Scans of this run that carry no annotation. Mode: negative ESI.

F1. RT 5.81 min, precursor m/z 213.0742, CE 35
strong (>30%): 213.0780
medium (5-30%): 63.9612 64.9690 147.0999 149.1155
weak (<5%): 65.9685 66.9649 92.0493 93.0527 94.0367 136.0428 137.0462 141.0006 142.0041 146.0965 148.1124 156.0116 157.0152

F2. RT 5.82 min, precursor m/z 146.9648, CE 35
strong (>30%): 61.9871

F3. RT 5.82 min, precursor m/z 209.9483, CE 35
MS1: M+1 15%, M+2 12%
strong (>30%): 61.9871 209.9486
medium (5-30%): 141.0006 156.0116
weak (<5%): 63.9612 64.9690

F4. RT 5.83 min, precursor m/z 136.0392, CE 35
strong (>30%): 52.9300 63.9611 93.0333 136.0393

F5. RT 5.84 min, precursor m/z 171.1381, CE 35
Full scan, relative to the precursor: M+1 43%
strong (>30%): 79.9561 171.1382
medium (5-30%): 65.0133 96.9588 127.0753 127.1116 144.0556
weak (<5%): 83.0485 84.0755 89.0133 105.0445 148.9292

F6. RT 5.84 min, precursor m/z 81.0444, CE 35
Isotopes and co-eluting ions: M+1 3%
strong (>30%): 81.0445
medium (5-30%): 64.0180 65.0132

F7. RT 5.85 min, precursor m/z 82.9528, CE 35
strong (>30%): 82.9528
medium (5-30%): 66.9579

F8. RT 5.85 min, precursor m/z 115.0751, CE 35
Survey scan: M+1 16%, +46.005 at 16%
strong (>30%): 59.0126 115.0753
medium (5-30%): 58.9324 71.0127 71.0490 97.9301

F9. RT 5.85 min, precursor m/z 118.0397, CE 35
strong (>30%): 64.0181 65.0131 65.9971 100.9246 118.0398
medium (5-30%): 63.0570

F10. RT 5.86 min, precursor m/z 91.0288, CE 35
strong (>30%): 74.9895 91.0289
medium (5-30%): 50.0024 59.0126 59.9661 75.9609 89.0232
weak (<5%): 64.0054 71.0126 72.9919

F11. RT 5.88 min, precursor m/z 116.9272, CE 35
strong (>30%): 116.9273
medium (5-30%): 99.9246
weak (<5%): 57.0333 63.9489 71.0489 73.0283 90.0085

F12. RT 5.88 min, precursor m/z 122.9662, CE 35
strong (>30%): 56.9946 81.0446 82.0286
medium (5-30%): 58.0286 64.0181 95.0240

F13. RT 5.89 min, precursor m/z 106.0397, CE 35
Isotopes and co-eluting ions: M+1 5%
strong (>30%): 106.0398
medium (5-30%): 64.0180 65.0133
weak (<5%): 59.9953 79.0290

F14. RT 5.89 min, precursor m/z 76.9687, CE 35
strong (>30%): 76.9688
weak (<5%): 59.9661 59.9840

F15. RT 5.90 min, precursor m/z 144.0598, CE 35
strong (>30%): 65.0133 65.9973 99.9246 118.0400
medium (5-30%): 58.9660 99.8962 130.9639

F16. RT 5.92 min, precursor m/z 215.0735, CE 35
strong (>30%): 215.0735
medium (5-30%): 65.9570 66.9648 147.0998 149.1154
weak (<5%): 61.9871 64.9690 92.0494 93.0526 126.9040 138.0385 139.0420 142.9965 143.9998 144.0079 158.0071 159.0107 171.0194

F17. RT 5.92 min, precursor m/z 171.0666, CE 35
strong (>30%): 79.9561 171.0667
medium (5-30%): 52.0556 62.0641 65.0133 68.0640 75.9098 79.0868 83.0491 89.0132 96.9589 105.0444 127.0754 127.1115 130.0399 144.0555

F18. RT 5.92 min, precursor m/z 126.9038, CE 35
strong (>30%): 126.9039

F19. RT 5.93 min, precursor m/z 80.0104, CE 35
strong (>30%): 54.6256 56.4011 58.4990 59.5300 61.9692 65.9170 73.3605

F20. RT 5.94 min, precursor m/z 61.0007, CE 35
strong (>30%): 60.9919

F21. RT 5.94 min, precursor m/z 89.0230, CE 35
strong (>30%): 89.0231
medium (5-30%): 59.0126
weak (<5%): 71.0126 75.9058

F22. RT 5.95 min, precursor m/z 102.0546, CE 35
strong (>30%): 61.9871 73.0282 102.0547
medium (5-30%): 52.9855

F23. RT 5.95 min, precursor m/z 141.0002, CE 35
strong (>30%): 63.9612 74.9925 141.0005
medium (5-30%): 51.9243 63.9264 89.9688 93.0332 107.8573

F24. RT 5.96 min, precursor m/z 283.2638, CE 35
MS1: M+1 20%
strong (>30%): 283.2641

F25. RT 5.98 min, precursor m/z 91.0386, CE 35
strong (>30%): 50.0024 59.0126 74.9895
medium (5-30%): 59.9660 64.0180 65.0132 71.0127 72.9918 75.9610 89.0232
weak (<5%): 51.9025 52.9984 63.9422

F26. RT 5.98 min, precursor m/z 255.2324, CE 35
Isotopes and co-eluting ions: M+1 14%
strong (>30%): 255.2327

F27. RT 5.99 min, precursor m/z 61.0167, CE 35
strong (>30%): 60.9918

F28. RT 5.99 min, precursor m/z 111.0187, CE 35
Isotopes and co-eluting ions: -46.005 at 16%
strong (>30%): 111.0188
weak (<5%): 60.8923 89.9166 105.1194

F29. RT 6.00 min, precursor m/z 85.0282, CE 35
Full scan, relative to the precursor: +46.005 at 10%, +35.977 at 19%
strong (>30%): 68.9550 85.0282

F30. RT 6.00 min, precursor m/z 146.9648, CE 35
strong (>30%): 61.9871

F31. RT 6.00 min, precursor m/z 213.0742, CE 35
strong (>30%): 213.0779
medium (5-30%): 63.9612 64.9690 147.0998 149.1154
weak (<5%): 65.9684 66.9647 92.0493 93.0333 93.0526 136.0427 137.0461 141.0005 142.0041 146.0965 148.1122 156.0115 157.0151

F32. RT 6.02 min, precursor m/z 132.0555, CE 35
strong (>30%): 67.0289 91.0289 105.0446 132.0557
medium (5-30%): 64.0182 65.0133 77.0132 81.0445 93.0000

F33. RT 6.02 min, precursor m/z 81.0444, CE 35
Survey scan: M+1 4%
strong (>30%): 81.0446
medium (5-30%): 65.0133
weak (<5%): 64.0180

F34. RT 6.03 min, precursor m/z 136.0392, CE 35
strong (>30%): 57.9741 63.9613 65.0135 65.9973 67.0289 80.0493 92.0492 94.0284 94.0399 103.8550 109.0396 118.0398 136.0394

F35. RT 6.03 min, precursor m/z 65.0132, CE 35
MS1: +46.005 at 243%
strong (>30%): 65.0133
weak (<5%): 53.0189

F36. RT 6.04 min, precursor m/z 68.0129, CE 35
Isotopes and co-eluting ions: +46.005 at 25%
strong (>30%): 50.0024 68.0129
weak (<5%): 57.5610 63.8836 65.9973

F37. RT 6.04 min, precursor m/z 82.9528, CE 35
strong (>30%): 82.9529
medium (5-30%): 66.9580

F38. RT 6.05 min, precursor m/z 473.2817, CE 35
strong (>30%): 473.2825
medium (5-30%): 205.1592
weak (<5%): 50.0376 69.8843 69.8908 69.8935 168.0558 185.7941 221.1715 222.0019 269.9719 295.7230 457.2509

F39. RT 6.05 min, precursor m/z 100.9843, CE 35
strong (>30%): 56.9946
medium (5-30%): 60.9919 82.9561

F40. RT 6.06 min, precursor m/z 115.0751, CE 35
strong (>30%): 115.0752
medium (5-30%): 59.0126 71.0490 97.9299
weak (<5%): 52.9559 71.0126 73.0393

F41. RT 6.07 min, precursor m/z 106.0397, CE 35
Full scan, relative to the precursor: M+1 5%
strong (>30%): 106.0399
medium (5-30%): 64.0181 65.0133
weak (<5%): 59.9952

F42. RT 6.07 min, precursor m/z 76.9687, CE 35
strong (>30%): 76.9688
weak (<5%): 59.9661 59.9841

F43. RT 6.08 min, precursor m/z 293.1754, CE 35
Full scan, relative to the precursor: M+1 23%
strong (>30%): 220.1464 221.1542 236.1051
medium (5-30%): 61.9871 71.0126 192.1149 219.7841 293.1778
weak (<5%): 79.9562 96.9588 146.9651 218.0945

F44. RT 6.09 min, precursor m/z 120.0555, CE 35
strong (>30%): 120.0555
medium (5-30%): 79.0289
weak (<5%): 61.9870 65.9971 103.9189

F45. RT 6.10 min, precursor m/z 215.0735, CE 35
strong (>30%): 215.0735
medium (5-30%): 65.9570 66.9648 147.0997 149.1154
weak (<5%): 92.0494 93.0526 138.0383 139.0418 142.9962 143.9997 144.0079 158.0073 159.0108 171.0191 171.1017 172.0029 176.0319

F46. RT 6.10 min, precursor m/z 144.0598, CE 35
strong (>30%): 65.0132 65.9973 99.0665 99.9245
medium (5-30%): 64.9261 86.0631

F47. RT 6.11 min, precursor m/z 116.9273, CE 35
strong (>30%): 116.9273
medium (5-30%): 99.9246
weak (<5%): 57.0334 71.0489 73.0282 90.0084 106.0901

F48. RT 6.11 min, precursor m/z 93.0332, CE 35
strong (>30%): 93.0333
medium (5-30%): 73.0103
weak (<5%): 55.9751 65.0133 65.0384 65.9038 65.9973 74.9895 76.0421

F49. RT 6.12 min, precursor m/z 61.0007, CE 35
strong (>30%): 60.9919

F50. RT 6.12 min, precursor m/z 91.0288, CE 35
strong (>30%): 59.0126 74.9895 91.0289
medium (5-30%): 50.0024 59.9661 71.0126 72.9918 75.9609 89.0230
weak (<5%): 52.9452 58.0048 64.0179 75.8718 75.9258 75.9768

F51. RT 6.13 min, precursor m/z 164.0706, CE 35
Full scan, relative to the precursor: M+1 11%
strong (>30%): 72.0078 147.0441 164.0708
medium (5-30%): 120.0444
weak (<5%): 61.9871 66.0086 81.0446 82.0397 148.0475 149.0085

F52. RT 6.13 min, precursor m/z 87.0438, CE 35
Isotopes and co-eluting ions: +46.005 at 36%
strong (>30%): 87.0439
weak (<5%): 52.0197 54.0207 74.0467

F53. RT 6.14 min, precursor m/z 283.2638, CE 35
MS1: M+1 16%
strong (>30%): 283.2641

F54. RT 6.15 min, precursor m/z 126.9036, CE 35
strong (>30%): 126.9040
weak (<5%): 58.0286 85.0394

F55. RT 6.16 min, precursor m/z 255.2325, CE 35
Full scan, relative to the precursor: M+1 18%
strong (>30%): 255.2327

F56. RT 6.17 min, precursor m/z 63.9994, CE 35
strong (>30%): 63.9914
medium (5-30%): 63.9994
weak (<5%): 63.9612

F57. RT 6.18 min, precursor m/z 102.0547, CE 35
strong (>30%): 61.9871 73.0282 102.0548
medium (5-30%): 52.1751 55.7170 61.5046 70.2127
weak (<5%): 57.3553

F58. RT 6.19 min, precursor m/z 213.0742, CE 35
strong (>30%): 213.0779
medium (5-30%): 63.9612 64.9690 147.0998 149.1155
weak (<5%): 65.9684 66.9647 92.0493 93.0526 136.0428 137.0464 141.0005 142.0041 146.0963 148.1122 156.0115 157.0152

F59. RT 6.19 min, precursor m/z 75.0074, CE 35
strong (>30%): 75.0075
medium (5-30%): 59.9661
weak (<5%): 52.8779 73.4051

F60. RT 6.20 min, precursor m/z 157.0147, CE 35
strong (>30%): 93.0527 157.0152
medium (5-30%): 79.9799 90.9701 92.0493 130.0400
weak (<5%): 65.0134 74.9926 78.9722 79.9561 89.0133 93.9592 113.0597 113.0963 115.0295

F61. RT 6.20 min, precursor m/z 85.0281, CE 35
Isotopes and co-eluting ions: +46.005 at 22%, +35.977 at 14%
strong (>30%): 68.9550 85.0282

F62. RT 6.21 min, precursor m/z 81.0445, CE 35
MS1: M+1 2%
strong (>30%): 81.0446
medium (5-30%): 64.0181 65.0133

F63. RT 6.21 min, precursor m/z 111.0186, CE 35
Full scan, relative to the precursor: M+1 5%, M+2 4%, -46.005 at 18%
strong (>30%): 111.0188
weak (<5%): 50.9715 65.9972 83.0203

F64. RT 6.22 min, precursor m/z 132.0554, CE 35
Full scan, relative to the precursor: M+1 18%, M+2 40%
strong (>30%): 67.0289 91.0289 105.0445 132.0555
medium (5-30%): 64.0179 65.0132 77.0133 81.0445 106.0395
weak (<5%): 50.0024 62.9643 93.0001 124.1295

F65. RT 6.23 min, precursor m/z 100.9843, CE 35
strong (>30%): 56.9946 60.9918
medium (5-30%): 58.0286 67.0264 72.9285 72.9482

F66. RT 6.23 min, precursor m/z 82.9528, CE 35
strong (>30%): 82.9529
medium (5-30%): 66.9580

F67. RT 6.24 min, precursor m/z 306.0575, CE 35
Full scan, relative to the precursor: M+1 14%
strong (>30%): 61.9871
medium (5-30%): 94.9797
weak (<5%): 100.0423 166.0535 184.0524

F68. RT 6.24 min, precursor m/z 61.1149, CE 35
strong (>30%): 60.9918

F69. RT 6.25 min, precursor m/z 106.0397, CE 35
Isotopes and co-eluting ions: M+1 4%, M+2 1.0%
strong (>30%): 106.0398
medium (5-30%): 64.0180 65.0133
weak (<5%): 59.9953 79.0288

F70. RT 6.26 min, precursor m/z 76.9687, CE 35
strong (>30%): 76.9688
weak (<5%): 59.9661 59.9841

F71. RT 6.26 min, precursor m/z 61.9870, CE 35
strong (>30%): 61.9871
medium (5-30%): 61.9951

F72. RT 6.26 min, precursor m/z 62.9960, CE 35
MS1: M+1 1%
strong (>30%): 62.9961

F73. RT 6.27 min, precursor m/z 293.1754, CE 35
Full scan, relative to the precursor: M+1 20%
strong (>30%): 220.1464 221.1542 236.1051
medium (5-30%): 71.0126 192.1150 293.1773
weak (<5%): 61.9871 218.0942

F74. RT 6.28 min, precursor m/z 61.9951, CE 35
strong (>30%): 61.9871
medium (5-30%): 61.9951

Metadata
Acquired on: Q Exactive
Study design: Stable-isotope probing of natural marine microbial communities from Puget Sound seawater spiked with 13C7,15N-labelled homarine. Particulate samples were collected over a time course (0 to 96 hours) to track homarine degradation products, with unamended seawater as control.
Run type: pooled QC
Method: HILIC negative mode DDA
Run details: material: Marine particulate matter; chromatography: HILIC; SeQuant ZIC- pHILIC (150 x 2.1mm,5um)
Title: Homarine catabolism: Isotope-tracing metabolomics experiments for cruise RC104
